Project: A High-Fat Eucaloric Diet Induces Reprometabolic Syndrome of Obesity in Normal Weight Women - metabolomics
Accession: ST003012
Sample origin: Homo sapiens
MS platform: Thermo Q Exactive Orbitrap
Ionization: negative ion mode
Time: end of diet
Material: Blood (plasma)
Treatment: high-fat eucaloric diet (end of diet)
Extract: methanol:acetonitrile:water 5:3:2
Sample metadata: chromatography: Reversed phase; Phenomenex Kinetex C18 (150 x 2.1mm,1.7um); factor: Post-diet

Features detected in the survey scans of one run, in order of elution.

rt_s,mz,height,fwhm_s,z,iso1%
253,77.013,2.8e4,3,-,-
253,360.977,2.2e4,2,-,-
253,236.870,1.2e5,38,-,-
253,150.937,9.9e4,20,-,-
253,172.885,6.5e4,12,-,-
253,121.003,2.9e4,24,-,-
254,164.895,3.6e5,31,-,-
254,158.892,3.5e5,31,-,-
254,240.871,3.1e5,38,-,-
254,224.938,2.8e5,12,-,-
254,238.954,2.3e5,13,-,-
254,118.965,2.2e5,12,-,-
254,152.046,2.2e5,29,-,-
254,234.872,2.0e5,39,-,-
254,132.981,1.4e5,13,-,-
254,242.873,1.2e5,38,-,-
254,239.871,1.2e5,39,-,-
254,196.943,1.2e5,20,-,-
254,252.970,8.1e4,12,-,-
254,270.926,5.0e4,14,-,-
254,220.996,4.4e4,11,-,-
254,316.968,4.3e4,9,-,-
254,148.961,3.1e4,3,-,-
254,316.932,2.8e4,3,-,-
254,183.077,2.8e4,5,-,-
254,117.931,2.7e4,12,-,-
254,262.881,2.7e4,10,-,-
254,90.970,6.9e4,17,-,-
254,116.933,4.6e4,15,-,-
254,206.980,4.5e4,12,-,-
254,338.919,3.0e4,12,-,-
254,221.068,2.8e4,12,-,-
254,96.044,2.8e4,9,-,-
255,135.019,1.1e5,28,-,-
255,124.039,5.3e4,28,-,-
255,184.072,3.2e4,16,-,-
255,126.038,2.9e4,11,-,-
255,195.052,2.7e4,7,-,-
255,262.940,2.6e4,6,-,-
255,223.083,2.5e4,6,-,-
255,161.893,3.4e5,31,-,-
255,194.057,4.9e4,26,-,-
255,122.024,4.5e4,32,-,-
255,192.964,4.4e4,17,-,-
255,290.935,3.5e4,9,-,-
255,330.984,3.2e4,11,-,-
255,96.027,2.3e4,4,-,-
255,100.998,9.0e4,4,-,-
255,214.896,4.9e4,14,-,-
255,332.946,4.6e4,11,-,-
255,92.013,2.3e4,4,-,-
256,169.061,1.1e5,23,-,-
256,260.902,7.7e4,14,-,-
256,192.948,4.5e4,10,-,-
256,260.942,4.1e4,10,-,-
256,258.906,3.3e4,16,-,-
256,302.952,3.0e4,10,-,-
256,198.905,2.2e4,13,-,-
256,276.879,2.0e4,2,-,-
256,237.871,1.9e5,39,-,-
256,256.911,7.9e4,16,-,-
256,168.948,6.0e4,26,-,-
256,178.942,3.6e4,17,-,-
256,116.962,3.4e4,11,-,-
256,346.961,3.3e4,10,-,-
256,175.959,3.2e4,15,-,-
256,189.041,2.5e4,15,-,-
256,193.926,2.3e4,3,-,-
256,145.999,2.1e4,3,-,-
256,197.067,1.9e4,8,-,-
258,118.926,4.0e5,5,-,-
258,238.870,2.1e5,39,-,-
258,125.928,2.7e4,11,-,-
258,150.889,2.3e4,16,-,-
258,87.027,1.9e4,4,-,-
258,214.933,2.3e4,5,-,-
258,204.991,2.0e4,3,-,-
258,96.976,1.0e5,11,-,-
259,134.896,2.2e4,7,-,-
259,316.877,2.0e4,3,-,-
260,142.943,1.9e4,3,-,-
260,344.006,1.8e4,3,-,-
260,256.959,1.7e4,6,-,-
262,118.926,3.7e5,2,-,-
262,190.928,2.1e4,14,-,-
262,134.046,1.9e4,9,-,-
262,155.056,1.8e4,3,-,-
262,234.886,1.5e4,2,-,-
262,296.830,1.4e4,2,-,-
262,116.924,8.2e4,5,-,-
263,199.919,1.8e4,14,-,-
263,136.936,1.7e4,5,-,-
264,210.900,1.8e4,3,-,-
264,135.038,1.4e4,3,-,-
264,188.057,1.4e4,8,-,-
264,247.886,1.4e4,4,-,-
265,344.006,1.8e4,14,-,-
265,114.987,1.5e4,3,-,-
265,217.073,1.4e4,4,-,-
265,146.045,1.2e4,3,-,-
265,100.998,2.2e5,2,-,-
266,316.877,1.5e4,6,-,-
266,316.932,1.4e4,2,-,-
267,197.067,1.7e4,26,-,-
267,207.088,1.5e4,6,-,-
267,174.040,1.5e4,17,-,-
267,185.056,1.4e4,11,-,-
268,186.051,1.5e4,4,-,-
268,270.860,1.6e4,22,-,-
268,250.867,1.4e4,9,-,-
269,83.026,2.5e4,5,-,-
269,221.068,1.8e4,13,-,-
269,199.170,1.4e4,9,-,-
269,93.044,1.3e4,6,-,-
270,116.923,5.4e4,6,-,-
270,155.056,1.7e4,7,-,-
270,172.965,1.4e4,8,-,-
270,159.030,1.3e4,9,-,-
271,149.054,1.2e4,4,-,-
272,256.866,2.3e4,22,-,-
272,269.861,2.0e4,12,-,-
272,292.011,1.4e4,5,-,-
272,183.040,1.3e4,6,-,-
272,139.061,1.3e4,6,-,-
272,266.862,1.2e4,10,-,-
272,193.926,1.2e4,4,-,-
273,168.910,1.3e4,4,-,-
274,116.923,4.1e4,8,-,-
274,253.866,1.8e4,17,-,-
275,272.861,2.3e4,15,-,-
276,214.948,1.2e4,5,-,-
276,185.056,1.2e4,3,-,-
276,241.870,1.3e4,13,-,-
278,116.924,4.0e4,3,-,-
279,146.045,1.3e4,16,-,-
279,80.000,1.5e4,9,-,-
280,118.926,1.5e5,3,-,-
280,150.946,1.6e4,14,-,-
282,183.040,1.3e4,8,-,-
282,118.926,1.8e5,5,-,-
282,233.978,1.5e4,5,-,-
282,172.965,1.3e4,9,-,-
282,116.924,4.3e4,11,-,-
282,116.923,3.9e4,11,-,-
286,85.003,4.0e5,32,-,-
286,145.032,1.4e4,30,-,-
286,75.018,1.4e4,6,-,-
286,172.965,1.3e4,3,-,-
286,158.045,1.3e4,6,-,-
286,115.002,2.2e4,8,-,-
288,118.926,1.6e5,6,-,-
290,172.965,1.4e4,2,-,-
290,256.959,1.4e4,7,-,-
294,118.926,1.6e5,8,-,-
294,151.025,1.2e4,8,-,-
294,234.932,1.2e4,11,-,-
